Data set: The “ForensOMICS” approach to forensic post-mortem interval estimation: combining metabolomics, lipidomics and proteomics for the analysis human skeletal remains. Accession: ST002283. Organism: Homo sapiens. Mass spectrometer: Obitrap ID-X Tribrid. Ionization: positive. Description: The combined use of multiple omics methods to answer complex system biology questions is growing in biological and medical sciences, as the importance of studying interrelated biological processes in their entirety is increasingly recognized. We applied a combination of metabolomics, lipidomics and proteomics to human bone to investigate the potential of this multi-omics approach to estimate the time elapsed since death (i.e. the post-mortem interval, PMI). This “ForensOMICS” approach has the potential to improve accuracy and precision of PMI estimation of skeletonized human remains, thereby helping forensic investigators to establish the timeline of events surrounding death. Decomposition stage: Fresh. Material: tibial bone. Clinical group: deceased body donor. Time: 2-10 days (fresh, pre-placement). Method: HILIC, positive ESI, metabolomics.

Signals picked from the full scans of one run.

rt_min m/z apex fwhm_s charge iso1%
9.15 296.008 1.1e5 5 - -
9.15 518.268 9.1e4 3 - -
9.15 350.962 7.7e4 5 - -
9.15 406.206 6.8e4 3 - -
9.15 536.279 6.1e4 5 - -
9.15 260.992 5.4e4 6 - -
9.15 435.232 5.2e4 5 - -
9.16 279.133 1.5e5 6 1 17
9.16 420.221 8.3e4 5 - -
9.16 281.158 5.4e4 3 - -
9.16 228.021 5.1e4 5 - -
9.17 293.158 1.8e5 4 - -
9.17 380.190 1.6e5 4 - -
9.17 364.195 7.7e4 5 - -
9.18 182.089 2.7e5 3 - -
9.18 370.208 2.0e5 3 1 13
9.18 271.176 1.5e5 3 - -
9.18 350.179 1.1e5 5 - -
9.18 336.163 1.1e5 4 - -
9.18 281.100 8.8e4 3 - -
9.18 335.168 8.7e4 8 - -
9.18 398.287 6.5e4 5 - -
9.18 759.337 6.3e4 3 - -
9.18 465.242 6.2e4 5 - -
9.18 143.081 5.3e4 4 - -
9.18 477.243 5.0e4 6 - -
9.18 471.255 5.0e4 4 - -
9.19 426.198 1.9e5 5 1 22
9.19 520.284 7.3e4 5 - -
9.20 143.996 1.5e5 3 - -
9.20 167.012 1.2e5 2 - -
9.20 139.987 1.1e5 2 - -
9.20 173.461 5.9e4 6 - -
9.22 504.253 6.6e4 4 - -
9.22 188.139 5.0e4 5 - -
9.23 369.213 2.1e5 6 - -
9.23 182.081 1.9e5 5 1 10
9.23 343.197 1.6e5 8 1 11
9.23 226.044 9.0e4 5 - -
9.23 165.054 6.2e4 6 - -
